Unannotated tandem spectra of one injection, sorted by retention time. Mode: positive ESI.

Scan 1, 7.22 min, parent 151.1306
mz_values = [135.1040, 134.0976, 136.1062, 151.1315, 120.0810, 132.0839, 91.0558, 134.9099, 139.1028, 146.0339, 128.9825, 105.0578, 132.0038, 122.0599, 136.1587, 107.0756, 122.0951, 93.0684, 148.1083, 148.9609, 149.1176, 128.9644]
intensity_values = [100, 23, 14, 12, 10, 3, 3, 3, 3, 3, 3, 3, 3, 2, 2, 2, 2, 2, 2, 2, 2, 2]

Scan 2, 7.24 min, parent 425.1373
mz_values = [425.1353, 331.2148, 314.2021, 361.0509, 101.9469, 224.0914, 319.9715, 354.1301, 171.1131, 333.9004, 264.9930, 325.1901, 212.0605, 295.3079, 159.0334, 258.2749, 303.0011, 235.0851, 370.6548, 348.9360, 359.2418, 122.9675]
intensity_values = [100, 13, 9, 8, 8, 8, 8, 8, 8, 8, 8, 8, 7, 7, 7, 7, 7, 6, 6, 6, 6, 6]

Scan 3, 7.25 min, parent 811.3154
mz_values = [425.1331, 426.1399, 427.1315, 409.1652, 428.1441, 721.9282, 184.0739, 375.9573, 622.0312, 782.4586, 683.2489, 649.0778, 660.8124, 661.3804, 768.2776, 424.3284, 539.9436, 577.4343, 385.8851, 638.7253, 215.9032, 411.1659]
intensity_values = [100, 25, 11, 7, 6, 5, 5, 5, 5, 5, 4, 4, 4, 4, 4, 4, 4, 4, 4, 4, 4, 4]

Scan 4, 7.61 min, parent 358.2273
mz_values = [358.2260, 342.1978, 288.1595, 265.9366, 315.0246, 352.9363, 198.9386, 220.8972, 222.9696, 212.1648, 128.9847, 202.9502, 336.9475, 163.0947, 356.1928, 237.1371, 317.1440, 223.0290, 302.9179, 201.9395, 335.2327, 343.2159]
intensity_values = [100, 27, 14, 13, 13, 13, 12, 12, 12, 12, 12, 11, 11, 11, 11, 11, 11, 11, 10, 10, 10, 10]

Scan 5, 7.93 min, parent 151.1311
mz_values = [135.1033, 134.0958, 151.1313, 120.0806, 136.1061, 121.0816, 149.0605, 118.0607, 106.0648, 107.0900, 116.0625, 132.0038, 132.0793, 110.9759, 104.0535, 110.0094, 109.0887, 121.0275, 115.0506, 105.0547, 148.1071, 137.0519]
intensity_values = [100, 55, 30, 21, 17, 9, 6, 5, 4, 3, 3, 3, 3, 3, 3, 3, 3, 3, 2, 2, 2, 2]

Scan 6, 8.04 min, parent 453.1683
mz_values = [453.1636, 280.0244, 299.9497, 298.0379, 121.0658, 347.8920, 269.2310, 387.9049, 341.2430, 390.8947, 352.4055, 357.0533, 116.9647, 231.0079, 271.0432, 364.8535, 400.0236, 331.2182, 181.0978, 283.0320, 383.3363, 448.7760]
intensity_values = [100, 26, 17, 17, 17, 15, 14, 14, 14, 14, 14, 14, 13, 13, 13, 13, 13, 12, 12, 11, 11, 11]

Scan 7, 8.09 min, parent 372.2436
mz_values = [372.2420, 356.2112, 357.2144, 177.0155, 279.9753, 317.0342, 329.9844, 348.9995, 360.0064, 341.0037, 338.9994, 331.3633, 268.9341, 342.0041, 190.8898, 255.9199, 160.1170, 329.1065, 273.9870, 303.9579, 338.0005, 266.8787]
intensity_values = [100, 22, 9, 7, 6, 6, 6, 6, 6, 6, 6, 6, 6, 5, 5, 5, 5, 5, 5, 5, 5, 5]

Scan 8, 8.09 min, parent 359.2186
mz_values = [359.2193, 311.9555, 357.2055, 106.0648, 331.1532, 274.2737, 330.7621, 319.9644, 224.8994, 295.1028, 233.1485, 101.9529, 216.0524, 299.1539, 175.9209, 146.9492, 293.9381, 108.0705, 337.9565, 221.9218, 274.8936, 288.1527]
intensity_values = [100, 8, 8, 7, 7, 6, 6, 6, 6, 6, 6, 5, 5, 5, 5, 5, 5, 5, 5, 5, 5, 5]

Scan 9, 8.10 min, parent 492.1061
mz_values = [204.0861, 492.1072, 172.1169, 251.0751, 468.1598, 393.8542, 441.1234, 206.0822, 269.9370, 490.1096, 438.1023, 403.9421, 443.0817, 404.9507, 489.9290, 229.9415, 440.9771, 469.1162, 319.1497, 237.8548, 263.0657, 163.0261]
intensity_values = [100, 36, 26, 19, 19, 18, 17, 16, 15, 15, 15, 14, 14, 14, 13, 13, 13, 13, 12, 12, 12, 12]

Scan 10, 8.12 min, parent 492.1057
mz_values = [204.0877, 124.0845, 347.1649, 158.0761, 333.1771, 428.3802, 277.1221, 116.0561, 481.9401, 404.8706, 410.9077, 128.1420, 205.0911, 243.0702, 206.0806, 431.8513, 172.1156, 173.1157, 364.9031, 350.1564, 419.4925, 241.0328]
intensity_values = [100, 17, 15, 14, 14, 14, 14, 13, 13, 13, 12, 12, 12, 12, 11, 11, 11, 11, 11, 10, 10, 10]

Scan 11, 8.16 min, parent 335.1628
mz_values = [335.1611, 317.2104, 166.1128, 247.9660, 333.1590, 157.0794, 165.0602, 215.1757, 201.9337, 227.9240, 287.2751, 315.1862, 333.2250, 111.1174, 227.0775, 316.2268, 160.1195, 203.9153, 161.0931, 289.2077, 255.9619, 230.9536]
intensity_values = [100, 17, 16, 16, 14, 13, 12, 12, 12, 12, 12, 12, 12, 11, 11, 11, 11, 11, 11, 11, 10, 10]

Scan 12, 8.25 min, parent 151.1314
mz_values = [135.1042, 134.0964, 151.1302, 120.0809, 136.1074, 122.0966, 106.0668, 119.0705]
intensity_values = [100, 36, 12, 9, 8, 4, 3, 3]

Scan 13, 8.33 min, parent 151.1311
mz_values = [135.1037, 134.0955, 151.1307, 120.0816, 136.1066, 132.0044, 148.1120, 137.1103, 91.0547, 94.0656, 93.0703, 114.9567, 106.0628, 107.0736, 133.0830, 149.0605, 110.0070, 93.0550]
intensity_values = [100, 36, 20, 12, 11, 8, 5, 4, 3, 3, 3, 3, 2, 2, 2, 2, 2, 2]

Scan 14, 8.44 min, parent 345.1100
mz_values = [345.1090, 343.1398, 343.2259, 172.1161, 116.0526, 234.9875, 288.0953, 211.9822, 140.0220, 305.2222, 172.9953, 321.0439, 231.1078, 228.0802, 299.0440, 343.2713, 163.0744, 213.8407, 283.2013, 160.9062, 202.9474, 241.9111]
intensity_values = [100, 24, 21, 16, 15, 11, 9, 9, 8, 8, 8, 8, 8, 8, 8, 8, 7, 7, 7, 7, 7, 7]

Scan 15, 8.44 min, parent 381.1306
mz_values = [381.1292, 337.1229, 318.9577, 364.2837, 339.0660, 351.0224, 205.9238, 343.0611, 258.1278, 222.9518, 319.0146, 313.2010, 135.0069, 159.0862, 339.2199, 242.9988, 251.0593, 145.1022, 182.9317, 261.1389, 194.1620, 355.7836]
intensity_values = [100, 11, 10, 10, 10, 10, 9, 9, 9, 9, 9, 8, 8, 8, 8, 8, 8, 8, 7, 7, 7, 7]

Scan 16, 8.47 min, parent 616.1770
mz_values = [557.1645, 616.1733, 558.1584, 498.1473, 555.1613, 337.1007, 559.1659, 371.0840, 451.9776, 142.9408, 124.0800, 316.1524, 337.9382, 139.1333, 506.4394, 184.8992, 540.0314, 614.1907, 305.2048, 341.2021, 557.2648, 478.9650]
intensity_values = [100, 100, 39, 21, 20, 17, 14, 14, 13, 12, 12, 12, 12, 11, 11, 11, 11, 11, 10, 10, 10, 10]

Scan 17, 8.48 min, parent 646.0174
mz_values = [644.0103, 646.0122, 337.1044, 167.0760, 501.7923, 573.2859, 135.0023, 123.0822, 515.0750, 643.3608, 385.0645, 327.1885, 329.2112, 360.9487, 439.4237, 342.2101, 528.4397, 587.1976, 544.4757, 211.0386, 643.2952, 400.1909]
intensity_values = [100, 11, 7, 7, 6, 6, 5, 5, 5, 5, 5, 5, 5, 5, 5, 4, 4, 4, 4, 4, 4, 4]

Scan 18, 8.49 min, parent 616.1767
mz_values = [616.1729, 557.1591, 558.1631, 498.1451, 614.1733, 556.1661, 249.1646, 435.4155, 562.8412, 450.9248, 337.1174, 157.0968, 290.0070, 368.0616, 577.0280, 327.2498, 343.1312, 458.9560, 499.1300, 549.4281, 519.0756, 353.9503]
intensity_values = [100, 50, 25, 12, 9, 8, 8, 8, 8, 7, 7, 6, 6, 6, 6, 6, 6, 6, 6, 6, 6, 6]

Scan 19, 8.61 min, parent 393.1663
mz_values = [393.1625, 376.1373, 311.9485, 167.9917, 305.9284, 349.0044, 391.2321, 360.0117, 327.9522, 260.0530, 355.6635, 171.9550, 247.9441, 321.1331, 307.6714, 313.1130, 370.0305, 339.0000, 169.0031, 286.8906, 107.0818, 120.9805]
intensity_values = [100, 99, 60, 53, 38, 37, 37, 36, 35, 35, 35, 33, 33, 33, 31, 31, 31, 31, 30, 30, 29, 29]

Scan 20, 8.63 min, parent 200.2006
mz_values = [200.1999, 186.0902, 158.9692, 177.0824, 122.9498, 198.1002, 101.9489, 165.0877, 157.0700, 148.0780, 119.9582, 128.9802, 159.0736, 160.0767, 168.0890, 106.9932, 128.1025, 144.9321, 114.0877, 195.0226, 178.9989, 124.9884]
intensity_values = [100, 14, 10, 9, 9, 8, 8, 8, 7, 7, 6, 6, 6, 6, 6, 6, 6, 6, 6, 5, 5, 5]

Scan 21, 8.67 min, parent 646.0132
mz_values = [644.0107, 646.0164, 369.0435, 412.9678, 140.9562, 547.2565, 344.2032, 378.9306, 425.2391, 570.7634, 589.5970, 604.2911, 323.1942, 545.0844, 342.2176, 540.7394, 554.9606, 329.2095, 382.9587, 104.1063, 571.1248, 327.1922]
intensity_values = [100, 11, 4, 4, 4, 3, 3, 3, 3, 3, 3, 3, 3, 3, 3, 3, 3, 3, 3, 3, 3, 3]

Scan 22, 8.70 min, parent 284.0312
mz_values = [284.0311, 257.0207, 124.0198, 224.0399, 175.0141, 260.8883, 123.0117, 151.0621, 240.1347, 247.2302, 173.1027, 131.9193, 242.0630, 157.1243, 213.1255, 228.9076, 262.9851, 111.0829, 162.1026, 186.0974, 199.1549, 201.1229]
intensity_values = [100, 40, 33, 26, 15, 14, 13, 13, 13, 13, 12, 12, 12, 12, 12, 12, 12, 11, 11, 11, 11, 11]

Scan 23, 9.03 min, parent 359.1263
mz_values = [359.1241, 187.0095, 172.1142, 116.0524, 357.2010, 357.1417, 228.0839, 154.0316, 357.2325, 246.0581, 293.0381, 331.1460, 177.9567, 273.8651, 287.9568, 165.0117, 156.0291, 117.0530, 296.1567, 173.1152, 249.9286, 324.0392]
intensity_values = [100, 16, 11, 10, 7, 6, 5, 5, 3, 2, 2, 2, 2, 2, 2, 2, 2, 2, 2, 2, 2, 2]

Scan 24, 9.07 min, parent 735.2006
mz_values = [399.0602, 401.0594, 172.1142, 116.0561, 400.0686, 733.0827, 348.9695, 392.3076, 616.1587, 633.2647, 97.0989, 231.1078, 669.4455, 649.8995, 393.8582, 574.0439, 718.1047, 644.0240, 645.4627, 391.1062, 173.1131, 473.0687]
intensity_values = [100, 35, 24, 22, 20, 13, 13, 12, 12, 12, 12, 12, 11, 11, 11, 11, 11, 11, 11, 10, 10, 10]

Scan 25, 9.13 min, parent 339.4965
mz_values = [337.1029, 185.1266, 233.1940, 243.1291, 127.1133, 275.0850, 316.0816, 306.9806, 312.9792, 261.1422, 301.1574, 264.8926, 174.1095, 240.2332, 295.1745, 312.2789, 243.9211, 277.2148, 158.9205, 244.2196, 213.8873, 279.2697]
intensity_values = [100, 54, 52, 48, 47, 46, 46, 46, 46, 44, 43, 43, 41, 40, 40, 40, 39, 39, 37, 37, 36, 34]

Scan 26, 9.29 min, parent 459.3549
mz_values = [459.3554, 401.2416, 438.8985, 138.9128, 342.0926, 401.0795, 439.0069, 440.3632, 278.1004, 419.3012, 217.1010, 383.1302, 313.0569, 352.0510, 353.1684, 338.8830, 231.1352, 207.1280, 395.1510, 405.7202, 409.0663, 419.2565]
intensity_values = [100, 12, 10, 9, 8, 7, 7, 7, 7, 7, 7, 7, 6, 6, 6, 6, 6, 6, 6, 6, 6, 6]

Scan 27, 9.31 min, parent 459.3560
mz_values = [459.3534, 456.7679, 431.2728, 443.7147, 327.2427, 419.2524, 203.0042, 324.8924, 214.9161, 322.0969, 434.9756, 177.1585, 418.0225, 456.2706, 116.0518, 389.1212, 391.1772, 457.2906, 437.9234, 263.9025, 288.9168, 317.1584]
intensity_values = [100, 17, 13, 12, 12, 11, 10, 10, 10, 10, 10, 10, 10, 9, 9, 9, 9, 9, 9, 8, 8, 8]

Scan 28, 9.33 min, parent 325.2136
mz_values = [310.3100, 325.2181, 323.1934, 282.3112, 100.0767, 236.9686, 196.0997, 309.6750, 311.0704, 304.1315, 257.2206, 221.8537, 242.1094, 275.0917, 285.2781, 323.2265, 230.2404, 281.9001, 302.1945, 215.9296, 148.1144, 236.8920]
intensity_values = [100, 30, 27, 15, 14, 14, 12, 12, 12, 12, 11, 11, 11, 11, 10, 10, 10, 10, 10, 9, 9, 9]

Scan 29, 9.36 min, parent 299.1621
mz_values = [299.1604, 258.2747, 259.2802, 228.0201, 223.1539, 233.1059, 257.2483, 274.9464, 153.0203, 203.1019, 186.9181, 282.2008, 228.9346, 279.1367, 241.1592, 258.9502, 263.2723, 266.1378, 125.0952, 231.1653, 253.1987, 279.0270]
intensity_values = [100, 23, 12, 11, 10, 10, 10, 10, 10, 9, 9, 9, 9, 9, 9, 9, 8, 8, 8, 8, 8, 8]

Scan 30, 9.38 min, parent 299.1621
mz_values = [299.1612, 258.2790, 257.2458, 297.2811, 286.0418, 273.2364, 279.1322, 147.1158, 281.1922, 185.0968, 113.9199, 199.1211, 270.1627, 156.0882, 139.1357, 250.1079, 112.0035, 204.1541, 268.9341, 297.2056, 236.1085, 260.9557]
intensity_values = [100, 35, 22, 17, 15, 14, 13, 13, 13, 13, 12, 12, 12, 12, 11, 11, 11, 10, 10, 10, 10, 10]

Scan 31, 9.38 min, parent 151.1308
mz_values = [135.1040, 134.0969, 136.1078, 151.1304, 120.0801, 122.0962, 139.0605, 119.0749, 105.0710, 121.0808, 149.0678, 132.0038, 137.1134, 94.0657, 111.9930]
intensity_values = [100, 32, 28, 24, 10, 5, 3, 3, 2, 2, 2, 2, 2, 2, 2]

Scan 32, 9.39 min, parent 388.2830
mz_values = [388.2820, 355.0295, 159.9685, 252.9803, 262.9269, 333.2752, 319.0217, 386.3857, 301.1229, 336.1407, 355.1832, 323.8815, 282.9502, 149.0216, 341.8716, 290.1155, 323.0189, 326.9222, 364.0331, 373.1917, 255.9167, 288.8863]
intensity_values = [100, 13, 10, 10, 10, 10, 10, 10, 9, 9, 9, 9, 9, 8, 8, 7, 7, 7, 7, 7, 6, 6]

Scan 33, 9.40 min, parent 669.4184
mz_values = [669.4185, 133.0853, 508.1789, 589.7470, 357.2267, 639.3895, 466.5508, 343.2161, 492.2534, 583.7548, 624.0336, 432.8861, 633.9111, 215.0941, 199.0931, 366.2922, 569.9222, 601.8573, 436.2175, 622.0231, 561.1618, 646.3390]
intensity_values = [100, 14, 13, 12, 12, 12, 11, 11, 11, 11, 10, 10, 10, 9, 9, 9, 9, 9, 9, 9, 8, 8]

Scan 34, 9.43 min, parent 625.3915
mz_values = [622.0286, 623.0292, 540.0076, 625.3904, 413.9761, 541.0126, 559.0264, 478.9960, 329.9557, 558.0145, 393.9689, 475.9920, 394.9716, 455.9849, 415.9692, 477.9881, 289.9424, 456.9919, 287.9494, 212.9192, 331.9503, 227.9901]
intensity_values = [100, 48, 11, 10, 8, 6, 6, 6, 6, 5, 5, 5, 5, 5, 5, 4, 4, 4, 4, 4, 4, 3]

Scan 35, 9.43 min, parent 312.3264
mz_values = [312.3249, 104.1083, 267.9136, 250.9553, 239.1149, 290.6921, 291.7288, 266.1379, 310.3127, 220.8647, 163.1456, 257.1153, 139.0793, 231.9073, 278.7114, 149.0629, 161.9809, 292.2278, 310.2741, 226.2595, 288.9202, 133.1152]
intensity_values = [100, 12, 12, 11, 11, 10, 10, 10, 10, 10, 10, 10, 9, 9, 9, 8, 8, 8, 8, 8, 8, 7]

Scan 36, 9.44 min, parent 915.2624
mz_values = [294.2403, 295.2419, 644.0099, 645.0182, 296.2402, 431.9011, 294.6927, 553.8173, 304.1836, 541.2486, 315.0070, 298.2909, 521.5906, 783.7397, 801.7545, 290.2135, 293.2493, 615.0230, 648.1656, 740.9710, 287.2852, 181.0872]
intensity_values = [100, 26, 13, 9, 5, 3, 3, 3, 3, 3, 2, 2, 2, 2, 2, 2, 2, 2, 2, 2, 2, 2]

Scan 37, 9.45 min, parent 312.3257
mz_values = [312.3238, 271.1613, 191.9802, 289.9291, 267.9266, 301.1609, 300.2326, 194.9115, 265.1389, 270.8992, 147.0361, 184.0694, 172.8802, 261.1551, 219.2056, 270.1333, 175.1479, 159.1188, 272.9569, 303.1640, 204.1058, 213.1516]
intensity_values = [100, 19, 17, 16, 14, 14, 14, 13, 13, 13, 13, 13, 12, 12, 12, 12, 12, 11, 11, 11, 11, 11]

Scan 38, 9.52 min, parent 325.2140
mz_values = [325.2114, 323.1973, 266.2224, 214.9102, 309.0729, 213.1806, 306.2523, 256.9717, 246.9986, 245.8895, 287.2515, 281.9001, 309.9237, 225.0905, 252.0537, 212.0779, 190.8870, 310.3163, 284.0225, 238.9549, 220.9150, 303.2852]
intensity_values = [100, 16, 11, 10, 10, 10, 8, 8, 8, 8, 8, 7, 7, 7, 7, 7, 6, 6, 6, 6, 6, 6]

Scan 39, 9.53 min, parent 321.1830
mz_values = [321.1793, 301.2149, 105.0710, 319.2224, 303.2273, 257.0833, 263.9639, 173.1315, 319.2991, 216.1490, 251.0878, 121.1010, 195.9855, 168.0008, 122.1039, 181.1167, 298.8824, 157.1019, 179.1055, 311.9591, 259.0624, 175.1405]
intensity_values = [100, 21, 20, 20, 16, 14, 14, 14, 14, 13, 13, 13, 12, 12, 12, 12, 12, 11, 11, 11, 11, 11]

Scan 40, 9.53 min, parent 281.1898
mz_values = [281.1893, 211.1037, 97.9715, 175.9236, 125.0196, 192.9852, 202.1204, 207.1680, 195.1116, 256.1556, 185.9318, 155.0856, 165.0705, 180.0042, 263.0883, 267.9005, 152.8874, 192.0988, 192.9438, 265.1900, 177.9594, 95.0894]
intensity_values = [100, 24, 20, 19, 18, 18, 18, 17, 17, 17, 16, 16, 16, 15, 15, 15, 15, 15, 15, 15, 15, 14]

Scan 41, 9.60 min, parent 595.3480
mz_values = [595.3450, 254.1383, 177.1055, 369.8966, 542.8147, 276.1589, 333.7223, 366.1382, 298.6725, 294.1292, 556.4149, 186.1408, 544.9775, 525.3882, 190.1152, 558.6517, 265.1583, 336.6882, 444.7171, 536.9881, 565.9999, 410.8392]
intensity_values = [100, 32, 29, 27, 25, 24, 24, 24, 23, 23, 23, 23, 22, 21, 21, 21, 20, 20, 20, 20, 20, 20]

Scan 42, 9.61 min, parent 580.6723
mz_values = [580.6687, 578.6584, 177.1106, 551.3333, 519.3071, 579.0130, 221.1310, 365.1335, 557.2933, 364.1814, 438.9235, 555.6173, 370.0843, 536.9652, 291.2394, 345.8648, 287.1571, 243.0921, 358.1941, 463.7610, 556.9880, 522.3274]
intensity_values = [100, 43, 25, 25, 20, 19, 17, 17, 17, 16, 16, 16, 16, 15, 15, 15, 15, 14, 14, 14, 14, 14]

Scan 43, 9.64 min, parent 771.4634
mz_values = [771.4581, 383.0874, 761.4312, 133.0785, 177.1152, 365.1360, 386.2373, 767.9526, 504.8421, 364.7133, 287.1774, 322.0612, 616.0898, 768.4491, 427.1127, 210.1233, 717.8864, 725.2477, 135.0001, 736.3845, 666.7040, 729.9449]
intensity_values = [100, 26, 25, 23, 23, 23, 23, 22, 22, 21, 21, 21, 21, 21, 20, 20, 19, 19, 19, 19, 18, 18]

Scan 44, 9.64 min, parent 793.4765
mz_values = [793.4756, 365.1360, 749.9775, 790.9907, 536.6656, 146.0965, 210.1204, 309.1990, 124.0801, 727.5542, 344.2161, 749.4581, 147.0820, 761.9804, 791.4654, 189.1040, 457.5078, 480.2948, 790.8710, 713.3717, 384.1164, 622.0336]
intensity_values = [100, 53, 32, 22, 19, 18, 17, 17, 16, 16, 16, 16, 15, 15, 14, 14, 14, 14, 14, 13, 13, 12]

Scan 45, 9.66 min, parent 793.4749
mz_values = [793.4689, 365.1355, 327.1058, 557.0113, 741.2852, 557.3260, 790.8857, 366.1398, 737.6215, 616.5737, 585.3137, 56.9657, 791.5015, 472.9345, 790.9877, 133.0926, 342.0777, 264.0253, 379.2871, 221.1487, 749.4175, 339.0294]
intensity_values = [100, 17, 14, 12, 12, 12, 12, 11, 11, 11, 11, 11, 10, 10, 10, 10, 9, 9, 9, 9, 9, 9]

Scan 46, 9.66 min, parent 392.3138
mz_values = [392.3115, 371.1378, 233.2154, 340.0269, 299.9016, 349.0087, 334.1551, 390.2094, 347.9850, 362.9252, 283.2047, 305.0624, 326.2210, 328.9910, 371.2710, 329.9953, 338.9964, 373.9573, 363.2400, 257.2876, 212.9947, 291.9319]
intensity_values = [100, 13, 12, 12, 11, 11, 11, 10, 10, 10, 9, 9, 9, 9, 9, 9, 9, 9, 8, 8, 8, 8]

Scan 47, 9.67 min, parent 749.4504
mz_values = [749.4449, 365.1370, 705.4207, 746.3820, 379.0275, 245.1941, 746.9338, 645.3060, 444.0836, 459.8860, 531.2067, 737.8863, 133.0851, 701.0453, 318.1976, 325.9766, 705.9145, 353.2281, 146.1013, 177.1135, 386.9689, 247.2046]
intensity_values = [100, 20, 16, 14, 11, 11, 11, 11, 11, 11, 10, 10, 10, 10, 10, 9, 9, 9, 9, 9, 9, 8]

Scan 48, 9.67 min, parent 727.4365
mz_values = [727.4304, 365.1372, 388.2879, 725.4562, 383.1010, 724.9752, 724.4934, 684.4252, 265.1681, 472.7917, 383.2820, 692.3901, 585.6219, 683.9214, 703.3499, 420.2715, 102.0715, 177.1188, 133.0843, 256.0633, 705.2830, 166.0846]
intensity_values = [100, 16, 15, 11, 9, 8, 7, 7, 7, 7, 7, 7, 6, 6, 6, 6, 6, 6, 6, 6, 6, 6]

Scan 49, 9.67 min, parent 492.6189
mz_values = [490.9515, 401.1671, 121.0637, 365.1306, 173.1315, 463.2526, 155.1002, 481.2677, 490.7752, 146.0917, 490.2639, 127.1470, 419.7249, 165.0893, 454.2874, 474.3898, 247.2020, 424.1727, 205.1079, 353.3090, 204.0859, 438.1898]
intensity_values = [100, 94, 77, 64, 55, 48, 45, 45, 45, 45, 45, 43, 43, 42, 42, 42, 42, 41, 40, 39, 38, 38]

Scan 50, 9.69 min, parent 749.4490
mz_values = [749.4461, 365.1364, 746.9547, 406.2951, 705.4044, 725.3029, 507.8377, 428.1084, 265.1583, 683.3737, 562.3267, 665.9741, 102.0675, 683.4153, 262.1465, 133.0860, 705.9191, 107.9650, 733.3574, 222.1383, 309.9131, 406.3236]
intensity_values = [100, 16, 9, 8, 7, 6, 6, 5, 5, 5, 5, 5, 5, 5, 5, 5, 5, 5, 5, 4, 4, 4]

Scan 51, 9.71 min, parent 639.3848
mz_values = [639.3810, 365.1378, 596.3567, 595.3375, 614.6627, 602.2966, 102.0695, 526.9448, 595.8503, 610.0236, 613.6614, 146.0916, 166.0948, 227.2124, 366.1403, 545.1262, 605.3286, 243.1571, 364.6827, 397.1432, 411.1135, 585.7711]
intensity_values = [100, 16, 14, 13, 13, 9, 8, 8, 8, 8, 8, 8, 8, 8, 7, 7, 7, 7, 7, 7, 7, 7]

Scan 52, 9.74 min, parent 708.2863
mz_values = [365.1353, 705.9211, 705.4252, 706.4208, 366.1398, 392.3109, 367.1410, 410.8756, 389.2959, 388.2831, 394.3302, 214.1087, 639.8678, 489.9028, 214.0504, 644.3460, 617.3768, 277.1123, 402.1204, 498.6856, 615.3095, 705.3497]
intensity_values = [100, 35, 22, 18, 18, 9, 6, 6, 5, 5, 4, 4, 4, 4, 4, 3, 3, 3, 3, 3, 3, 3]

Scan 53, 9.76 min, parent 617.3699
mz_values = [617.3685, 557.1567, 614.8904, 540.0016, 133.0841, 397.2387, 341.2018, 172.1118, 596.2996, 573.3149, 102.0715, 413.9959, 549.0693, 549.2559, 343.2310, 614.6434, 177.1109, 551.3707, 615.6458, 248.2013, 605.9314, 575.0842]
intensity_values = [100, 11, 9, 9, 8, 7, 7, 7, 6, 6, 6, 6, 6, 5, 5, 5, 5, 5, 5, 5, 5, 5]

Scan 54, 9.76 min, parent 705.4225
mz_values = [365.1327, 705.4240, 406.8897, 388.2811, 184.0715, 408.8914, 367.1346, 393.9493, 366.1359, 594.1923, 121.0638, 402.9174, 657.1498, 405.2514, 529.8135, 644.0036, 107.9651, 394.8742, 639.3970, 661.3706, 664.8041, 662.4106]
intensity_values = [100, 85, 63, 25, 19, 17, 16, 15, 15, 13, 13, 13, 13, 12, 12, 12, 11, 11, 11, 11, 11, 11]

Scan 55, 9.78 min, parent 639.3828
mz_values = [639.3807, 341.2083, 322.9742, 636.3712, 343.2183, 636.8992, 573.3388, 339.1542, 628.8855, 342.2114, 576.3339, 637.8810, 521.2955, 265.1325, 481.0584, 566.3315, 292.1599, 507.7798, 243.1525, 272.0536, 359.2231, 323.1998]
intensity_values = [100, 25, 8, 8, 6, 6, 5, 4, 4, 4, 4, 4, 3, 3, 3, 3, 3, 3, 3, 3, 3, 3]

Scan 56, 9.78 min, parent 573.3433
mz_values = [573.3411, 147.0831, 221.1360, 250.1774, 570.6375, 571.8339, 449.2489, 478.0077, 571.3201, 209.1091, 297.9646, 353.2171, 554.0049, 570.9752, 322.8653, 492.0063, 102.0655, 465.3267, 532.0330, 570.8798, 243.1542, 530.7851]
intensity_values = [100, 9, 9, 8, 7, 7, 7, 7, 7, 7, 7, 7, 7, 7, 7, 7, 6, 6, 6, 6, 6, 6]

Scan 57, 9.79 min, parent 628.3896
mz_values = [327.2284, 322.9702, 324.9731, 325.2117, 328.2334, 595.3596, 254.1435, 323.9755, 595.8549, 325.9715, 628.3887, 329.2425, 603.8398, 516.2866, 342.2029, 329.1356, 188.1010, 539.3079, 457.1643, 593.7169, 175.1064, 179.0363]
intensity_values = [100, 35, 35, 29, 27, 26, 17, 16, 15, 14, 14, 13, 12, 11, 10, 10, 9, 9, 9, 9, 9, 9]

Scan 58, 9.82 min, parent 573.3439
mz_values = [573.3413, 570.8501, 133.0876, 510.2832, 190.1207, 550.7305, 221.1369, 524.2804, 199.1240, 499.2750, 549.6569, 265.1649, 243.1448, 383.6874, 503.1844, 519.3297, 211.1168, 551.3177, 250.1741, 286.2237, 102.0695, 120.0760]
intensity_values = [100, 5, 4, 3, 3, 3, 3, 3, 3, 3, 3, 3, 3, 3, 3, 3, 2, 2, 2, 2, 2, 2]

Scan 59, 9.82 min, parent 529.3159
mz_values = [529.3115, 527.3149, 526.8354, 133.0873, 518.3324, 89.0595, 371.9472, 287.1740, 527.5117, 466.7529, 221.1458, 475.2703, 236.1239, 236.1667, 380.9401, 526.3152, 199.1268, 177.1095, 177.1294, 378.2414, 465.0389, 513.2341]
intensity_values = [100, 9, 8, 7, 7, 7, 6, 6, 6, 6, 6, 6, 6, 6, 6, 6, 5, 5, 5, 5, 5, 5]

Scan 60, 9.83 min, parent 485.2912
mz_values = [485.2885, 482.7771, 291.2285, 355.8213, 168.0679, 155.1002, 236.1300, 468.9224, 410.8635, 229.1064, 121.0638, 166.0949, 482.2710, 406.9839, 415.2317, 482.9720, 129.9926, 185.0807, 397.2187, 483.1032, 280.9052, 287.8792]
intensity_values = [100, 22, 17, 14, 14, 13, 13, 13, 12, 12, 11, 11, 11, 10, 10, 10, 10, 10, 10, 10, 10, 10]

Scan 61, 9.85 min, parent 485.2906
mz_values = [485.2893, 133.0889, 437.1922, 422.1955, 116.0540, 482.7802, 447.3442, 194.9310, 268.1418, 453.0236, 468.8579, 206.7787, 363.3615, 142.0547, 457.9974, 165.0910, 323.0268, 401.3028, 199.0959, 243.1448, 385.2210, 442.1692]
intensity_values = [100, 17, 15, 14, 11, 10, 10, 10, 9, 9, 9, 9, 8, 8, 8, 8, 8, 8, 8, 8, 8, 8]

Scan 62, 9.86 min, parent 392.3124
mz_values = [392.3145, 390.2981, 348.9955, 238.8873, 348.6649, 360.0070, 233.1334, 207.0564, 189.1615, 221.1044, 327.2356, 390.2220, 221.9901, 321.1154, 374.9741, 375.9691, 151.1331, 287.9874, 343.2604, 388.9682, 390.1466, 162.0418]
intensity_values = [100, 15, 13, 12, 12, 12, 11, 10, 10, 10, 10, 9, 9, 9, 9, 9, 9, 9, 8, 8, 8, 8]

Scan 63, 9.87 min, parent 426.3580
mz_values = [426.3563, 164.0774, 362.9140, 386.1747, 360.8998, 365.2076, 383.1614, 389.3294, 212.0606, 123.0161, 378.1060, 111.1165, 272.9340, 389.8754, 193.0406, 369.1775, 261.0523, 355.2172, 125.0975, 387.1844, 135.1204, 163.1431]
intensity_values = [100, 13, 13, 13, 12, 12, 12, 12, 12, 12, 11, 11, 11, 11, 11, 11, 11, 11, 10, 10, 10, 10]

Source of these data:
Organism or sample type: Veillonella sp. 6127
MS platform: maXis
Material: biofilm extract
Dataset: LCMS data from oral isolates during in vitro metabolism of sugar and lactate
